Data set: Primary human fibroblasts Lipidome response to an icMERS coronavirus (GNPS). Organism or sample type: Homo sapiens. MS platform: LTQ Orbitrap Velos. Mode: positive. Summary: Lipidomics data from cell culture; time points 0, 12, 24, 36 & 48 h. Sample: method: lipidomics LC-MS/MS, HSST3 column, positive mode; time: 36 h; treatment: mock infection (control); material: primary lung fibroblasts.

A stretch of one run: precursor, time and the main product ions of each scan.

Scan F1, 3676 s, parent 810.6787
(146.981,17)|(184.073,100)|(605.545,6)|(626.582,5)
(627.588,37)|(751.582,15)

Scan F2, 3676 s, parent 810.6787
(184.022,11)|(627.632,7)|(750.685,5)|(751.646,100)
(792.709,11)

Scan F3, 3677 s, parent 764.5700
(184.073,100)|(185.076,26)|(186.077,11)

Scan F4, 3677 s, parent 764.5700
(184.046,100)|(185.009,27)|(186.022,9)|(255.261,11)
(256.270,9)|(378.341,15)|(491.565,5)|(575.666,4)
(577.661,4)|(578.602,7)|(579.622,46)|(623.588,36)
(677.544,4)|(746.581,23)|(747.714,9)

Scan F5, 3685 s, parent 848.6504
(184.010,100)|(552.392,4)|(663.698,13)|(707.655,73)
(789.550,6)|(830.920,6)

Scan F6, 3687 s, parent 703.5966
(184.043,100)|(339.295,12)|(340.300,11)|(364.299,56)
(365.305,43)|(390.335,5)|(392.351,5)|(643.690,9)
(645.683,6)|(647.528,23)|(667.691,7)|(671.830,5)
(684.799,23)|(685.695,86)|(686.574,15)

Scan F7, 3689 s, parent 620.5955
(265.221,6)|(321.399,5)|(352.432,11)|(364.388,4)
(562.647,5)|(602.658,100)|(603.635,12)

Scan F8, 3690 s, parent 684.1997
(149.044,29)|(167.055,7)|(221.084,38)|(223.063,5)
(225.042,29)|(239.094,20)|(281.050,12)|(285.009,20)
(299.061,18)|(341.016,61)|(355.069,62)|(359.027,100)
(400.984,11)|(403.202,8)|(418.994,7)|(429.087,37)
(475.002,6)

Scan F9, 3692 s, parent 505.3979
(123.013,6)|(137.068,6)|(151.144,6)|(165.204,5)
(193.178,5)|(235.182,5)|(253.242,4)|(351.415,4)
(361.424,5)|(379.448,9)|(421.464,7)|(447.512,6)
(449.481,6)|(469.526,10)|(486.665,7)|(487.527,100)
(488.441,8)

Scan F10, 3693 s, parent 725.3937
(333.356,25)|(339.978,26)|(351.349,100)|(707.017,4)
(708.271,52)

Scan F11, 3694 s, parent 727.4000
(333.353,33)|(334.353,22)|(340.034,20)|(341.030,13)
(341.981,20)|(351.386,100)|(352.365,79)|(353.364,60)
(596.831,6)|(629.569,4)|(667.478,4)|(668.619,7)
(669.651,7)|(670.651,11)|(708.049,4)|(708.831,24)
(709.597,67)|(710.371,84)

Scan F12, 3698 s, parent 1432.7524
(587.853,50)|(646.140,32)|(654.644,56)|(771.617,30)
(779.571,40)|(803.186,31)|(821.552,28)|(824.603,45)
(830.755,34)|(831.669,40)|(864.266,45)|(885.079,45)
(983.653,43)|(1151.755,58)|(1229.946,72)|(1233.020,30)
(1370.616,39)|(1373.212,37)|(1374.178,35)|(1389.140,28)
(1414.261,35)|(1415.341,100)

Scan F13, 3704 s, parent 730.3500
(184.073,17)|(294.315,6)|(339.288,100)|(392.291,16)
(730.349,10)

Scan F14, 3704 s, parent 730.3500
(339.318,22)|(392.347,100)|(711.868,5)|(712.701,15)

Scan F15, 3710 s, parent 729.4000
(297.310,6)|(309.350,7)|(333.356,12)|(340.198,12)
(341.156,6)|(342.070,33)|(343.028,12)|(344.210,7)
(351.413,36)|(352.356,81)|(353.399,100)|(390.416,33)
(391.369,8)|(551.636,6)|(587.774,6)|(597.781,9)
(669.680,16)|(670.735,10)|(697.634,7)|(710.736,51)
(711.682,86)|(712.443,96)

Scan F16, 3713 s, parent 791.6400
(184.077,82)|(185.060,20)|(186.003,6)|(605.655,11)
(606.651,100)|(607.312,7)|(773.830,7)

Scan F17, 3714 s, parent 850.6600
(184.077,61)|(709.721,100)|(790.787,13)|(791.736,34)

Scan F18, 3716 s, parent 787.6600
(184.058,100)|(184.834,6)|(625.727,25)|(769.754,23)

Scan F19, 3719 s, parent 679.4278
(106.876,8)|(152.102,5)|(174.034,4)|(184.073,29)
(223.019,4)|(272.004,5)|(306.199,4)|(351.333,5)
(352.296,4)|(455.178,12)|(503.259,6)|(511.241,100)
(549.311,6)|(566.352,11)|(567.359,9)|(619.651,7)
(623.471,7)|(637.343,5)|(661.655,10)

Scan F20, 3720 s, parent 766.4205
(184.073,48)|(236.236,7)|(252.267,10)|(264.267,100)
(282.278,10)|(625.514,8)

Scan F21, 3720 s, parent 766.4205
(184.082,14)|(264.297,59)|(378.381,7)|(406.422,5)
(574.728,4)|(579.785,4)|(586.670,100)|(588.764,17)
(603.727,5)|(604.705,35)|(625.625,79)|(641.753,12)
(642.755,10)|(668.653,7)|(707.677,17)|(723.648,19)
(747.920,7)|(748.838,14)|(749.709,21)

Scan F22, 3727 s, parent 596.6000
(578.698,100)|(579.481,6)

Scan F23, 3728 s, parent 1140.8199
(391.433,10)|(485.457,11)|(508.301,19)|(514.341,16)
(515.755,13)|(518.377,11)|(536.276,9)|(564.424,10)
(591.528,10)|(654.648,11)|(708.324,10)|(755.707,9)
(780.683,11)|(814.712,14)|(892.672,17)|(1012.259,20)
(1054.034,13)|(1081.164,23)|(1083.060,33)|(1109.131,16)
(1123.052,100)|(1124.029,19)

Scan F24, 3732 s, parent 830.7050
(184.051,14)|(645.708,5)|(668.721,100)|(689.567,4)
(771.625,9)|(787.689,17)|(812.810,15)

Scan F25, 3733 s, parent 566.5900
(98.096,2)|(112.112,2)|(267.268,40)|(280.299,5)
(282.279,4)|(294.315,5)|(298.310,5)|(299.305,2)
(300.328,3)|(310.309,2)|(312.326,23)|(327.336,2)
(548.576,35)|(566.584,100)

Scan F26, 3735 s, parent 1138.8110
(401.685,17)|(430.214,15)|(512.497,18)|(514.452,15)
(516.602,14)|(534.482,13)|(536.469,26)|(556.284,11)
(558.786,12)|(652.774,17)|(747.790,17)|(777.770,19)
(783.017,13)|(814.905,13)|(838.012,13)|(840.720,16)
(976.988,14)|(1003.266,12)|(1006.025,15)|(1053.789,16)
(1109.016,20)|(1121.124,100)

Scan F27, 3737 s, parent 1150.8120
(309.296,25)|(516.462,38)|(541.491,34)|(544.465,44)
(546.338,32)|(547.827,23)|(549.454,20)|(629.946,22)
(758.726,22)|(865.736,33)|(866.707,20)|(880.991,19)
(887.068,25)|(887.737,20)|(1003.075,22)|(1016.988,25)
(1027.942,20)|(1036.992,24)|(1057.033,21)|(1092.842,29)
(1133.144,100)|(1134.354,21)

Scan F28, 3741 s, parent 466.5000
(99.101,7)|(113.130,6)|(127.130,9)|(141.147,6)
(155.122,8)|(169.192,10)|(183.210,9)|(197.185,8)
(239.282,8)|(253.241,9)|(267.219,7)|(281.350,6)
(298.374,100)|(340.421,5)|(409.434,5)|(420.682,4)
(448.529,85)|(449.447,16)

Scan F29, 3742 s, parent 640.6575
(296.339,14)|(454.521,8)|(468.557,10)|(482.566,9)
(496.573,7)|(510.595,9)|(524.619,8)|(538.642,8)
(552.656,6)|(604.696,6)|(622.681,100)

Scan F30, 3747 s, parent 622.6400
(238.252,8)|(256.262,17)|(264.268,4)|(266.283,5)
(274.273,6)|(284.294,12)|(300.288,4)|(302.304,4)
(586.589,8)|(604.598,100)

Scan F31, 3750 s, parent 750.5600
(184.079,100)|(185.025,24)|(186.021,10)|(361.374,6)
(364.282,40)|(387.351,15)|(390.309,27)|(392.345,14)
(478.549,4)|(518.779,7)|(609.604,8)|(626.702,51)
(731.984,10)|(732.705,23)

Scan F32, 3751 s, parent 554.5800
(145.076,4)|(173.053,23)|(201.052,79)|(219.101,6)
(255.251,15)|(309.280,7)|(479.580,9)|(499.389,6)
(501.561,9)|(519.584,31)|(535.610,7)|(536.628,34)
(537.610,100)

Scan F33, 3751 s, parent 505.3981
(109.123,6)|(111.085,5)|(123.112,7)|(137.138,6)
(151.122,14)|(193.191,7)|(281.323,6)|(379.444,8)
(393.416,6)|(407.482,5)|(417.341,6)|(421.512,9)
(435.471,7)|(447.427,5)|(469.522,9)|(486.859,13)
(487.552,100)|(488.405,16)

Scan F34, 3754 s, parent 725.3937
(333.365,24)|(339.995,21)|(351.335,100)|(364.296,10)
(627.684,4)|(669.682,6)|(706.659,8)|(708.183,60)

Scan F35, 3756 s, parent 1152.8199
(501.425,28)|(502.399,18)|(517.567,16)|(528.538,26)
(546.456,35)|(548.444,75)|(549.427,91)|(550.525,31)
(577.451,17)|(649.697,28)|(768.630,17)|(820.750,14)
(849.725,14)|(896.874,18)|(948.227,14)|(969.939,24)
(1006.910,17)|(1093.001,37)|(1095.096,14)|(1097.031,16)
(1121.101,23)|(1135.001,100)

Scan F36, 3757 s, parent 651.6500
(593.688,31)|(616.755,8)|(632.791,20)|(633.704,70)
(634.652,100)

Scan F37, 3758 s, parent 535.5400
(284.308,5)|(339.362,7)|(477.573,11)|(499.600,15)
(503.423,9)|(517.512,100)|(518.514,6)|(519.192,4)

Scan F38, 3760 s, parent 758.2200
(149.045,26)|(167.055,6)|(184.073,100)|(221.084,19)
(225.043,13)|(239.095,11)|(281.051,35)|(285.009,4)
(299.061,48)|(300.062,5)|(341.017,19)|(344.976,5)
(355.070,25)|(359.028,30)|(367.320,7)|(415.036,30)
(416.037,5)|(429.088,17)|(503.107,6)

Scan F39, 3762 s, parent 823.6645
(184.048,24)|(641.757,5)|(683.696,23)|(764.846,23)
(765.696,100)

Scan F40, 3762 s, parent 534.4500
(284.315,19)|(408.443,5)|(436.532,5)|(476.570,8)
(478.575,6)|(491.706,4)|(492.592,5)|(497.717,5)
(506.686,11)|(515.628,33)|(516.615,100)|(517.540,15)

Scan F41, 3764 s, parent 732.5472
(184.062,100)|(313.294,8)|(340.369,5)|(341.353,14)
(364.321,9)|(392.359,63)|(393.362,19)|(394.374,6)
(420.389,52)|(591.644,42)|(675.671,5)|(713.813,16)
(714.773,34)|(715.721,6)

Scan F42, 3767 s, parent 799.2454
(184.062,100)|(184.986,10)|(547.465,5)|(658.892,6)
(659.708,95)|(739.857,7)|(740.624,24)|(741.677,41)
(742.865,6)|(756.505,10)|(757.692,21)|(781.836,33)
(782.788,19)

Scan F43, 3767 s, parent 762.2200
(184.039,100)|(185.030,13)|(281.034,41)|(282.045,38)
(283.029,56)|(284.028,20)|(285.014,11)|(343.019,12)
(356.090,6)|(357.086,11)|(417.098,6)|(429.096,10)
(430.214,14)|(431.087,39)|(432.079,20)|(433.100,24)
(503.147,6)|(504.175,17)|(505.141,57)|(506.142,40)
(507.134,55)|(745.093,8)

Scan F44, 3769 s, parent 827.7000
(184.014,100)|(686.689,41)|(768.606,14)|(809.761,29)

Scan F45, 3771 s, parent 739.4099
(340.015,22)|(347.343,27)|(365.345,100)|(370.420,42)
(608.762,16)|(683.606,5)|(721.110,11)|(722.263,65)

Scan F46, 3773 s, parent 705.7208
(184.020,58)|(184.950,7)|(314.282,6)|(392.398,15)
(393.288,15)|(435.530,5)|(453.180,7)|(477.523,5)
(564.664,18)|(579.398,51)|(580.448,6)|(620.601,22)
(645.662,16)|(646.655,7)|(647.675,12)|(649.578,14)
(659.752,7)|(669.891,12)|(673.753,10)|(686.939,22)
(687.739,100)|(688.740,29)

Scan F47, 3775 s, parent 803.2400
(184.079,100)|(185.065,16)|(784.892,20)|(785.870,12)

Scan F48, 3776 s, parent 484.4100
(232.137,100)|(233.104,16)|(465.561,48)|(466.529,35)
(467.434,23)

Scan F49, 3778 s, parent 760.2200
(149.044,49)|(167.055,12)|(184.073,100)|(221.084,25)
(225.042,21)|(239.094,16)|(281.050,37)|(282.050,13)
(283.047,16)|(299.061,53)|(300.061,18)|(301.058,27)
(341.017,17)|(343.014,15)|(355.068,19)|(357.066,15)
(359.027,30)|(360.028,15)|(361.024,26)|(415.035,17)
(416.036,12)|(417.034,24)

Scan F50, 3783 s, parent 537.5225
(127.116,5)|(141.156,5)|(155.121,5)|(169.165,4)
(225.264,10)|(239.256,4)|(263.275,7)|(267.296,4)
(268.294,6)|(281.245,42)|(282.202,17)|(297.307,10)
(504.179,28)|(508.616,4)|(509.727,6)|(518.706,20)
(519.989,100)|(520.768,4)

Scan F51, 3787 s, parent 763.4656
(184.045,59)|(185.055,15)|(281.034,5)|(283.057,14)
(284.041,7)|(285.158,5)|(322.023,28)|(323.003,6)
(389.383,21)|(407.440,45)|(408.444,100)|(433.161,6)
(434.158,7)|(506.189,6)|(507.186,14)|(508.293,7)
(509.247,6)|(579.613,12)|(623.738,13)|(640.690,27)
(746.026,16)|(747.297,59)

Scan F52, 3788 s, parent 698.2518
(147.065,6)|(149.044,69)|(167.055,17)|(207.032,9)
(209.011,4)|(221.084,100)|(225.042,88)|(239.094,60)
(281.050,36)|(295.102,36)|(299.061,51)|(311.294,5)
(312.297,4)|(313.113,6)|(355.069,10)|(369.121,14)

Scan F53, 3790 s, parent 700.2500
(149.045,80)|(150.043,10)|(151.041,14)|(167.055,19)
(221.084,100)|(222.084,27)|(223.080,31)|(225.042,89)
(226.042,23)|(227.038,26)|(239.094,57)|(240.095,16)
(241.091,21)|(281.050,28)|(282.051,10)|(283.048,14)
(295.102,29)|(296.103,12)|(297.100,17)|(299.061,38)
(300.062,17)|(301.058,27)

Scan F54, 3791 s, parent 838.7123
(146.981,20)|(184.073,72)|(654.612,13)|(655.618,100)
(779.610,39)

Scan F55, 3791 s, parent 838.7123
(655.711,4)|(778.767,12)|(779.726,100)|(780.584,4)

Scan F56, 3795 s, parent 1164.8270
(514.443,10)|(542.506,23)|(553.751,9)|(562.305,27)
(578.620,9)|(675.644,9)|(696.836,10)|(725.044,18)
(779.905,10)|(804.779,25)|(819.829,10)|(1008.158,11)
(1094.496,11)|(1104.226,22)|(1104.996,17)|(1106.870,18)
(1119.024,15)|(1121.268,24)|(1132.984,17)|(1144.951,31)
(1147.159,100)|(1148.414,25)

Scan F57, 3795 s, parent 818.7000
(184.018,100)|(184.991,40)|(186.025,23)|(800.755,38)

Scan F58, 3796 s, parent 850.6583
(184.033,100)|(667.702,5)|(709.684,82)|(790.814,14)
(791.726,33)|(832.848,9)

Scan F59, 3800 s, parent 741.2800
(322.394,11)|(468.508,8)|(501.602,8)|(599.884,11)
(600.685,10)|(608.774,11)|(609.875,47)|(616.841,9)
(624.661,17)|(668.102,8)|(678.799,8)|(679.803,10)
(680.979,11)|(681.825,15)|(682.639,14)|(683.748,27)
(684.873,8)|(685.668,14)|(705.909,12)|(722.843,49)
(723.794,100)|(724.693,16)

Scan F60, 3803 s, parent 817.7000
(184.047,100)|(185.014,24)|(185.996,8)|(799.771,32)

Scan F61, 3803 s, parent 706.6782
(184.112,96)|(185.057,15)|(454.395,9)|(497.497,12)
(521.730,13)|(522.672,12)|(551.601,15)|(566.660,12)
(579.754,20)|(580.452,68)|(581.451,65)|(631.759,56)
(647.783,13)|(648.877,11)|(649.734,79)|(651.665,19)
(660.720,8)|(661.679,8)|(672.772,9)|(688.801,72)
(689.785,100)|(690.763,32)

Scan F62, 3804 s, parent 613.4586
(264.268,82)|(265.271,37)|(333.148,5)|(384.383,5)
(389.210,28)|(445.273,100)|(482.531,5)|(483.325,6)
(496.545,40)|(500.328,27)|(501.335,51)|(539.387,11)
(550.591,5)|(557.399,25)

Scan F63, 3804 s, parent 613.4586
(264.273,48)|(265.274,11)|(445.297,4)|(501.403,31)
(550.694,10)|(557.424,100)|(594.694,8)|(595.672,5)
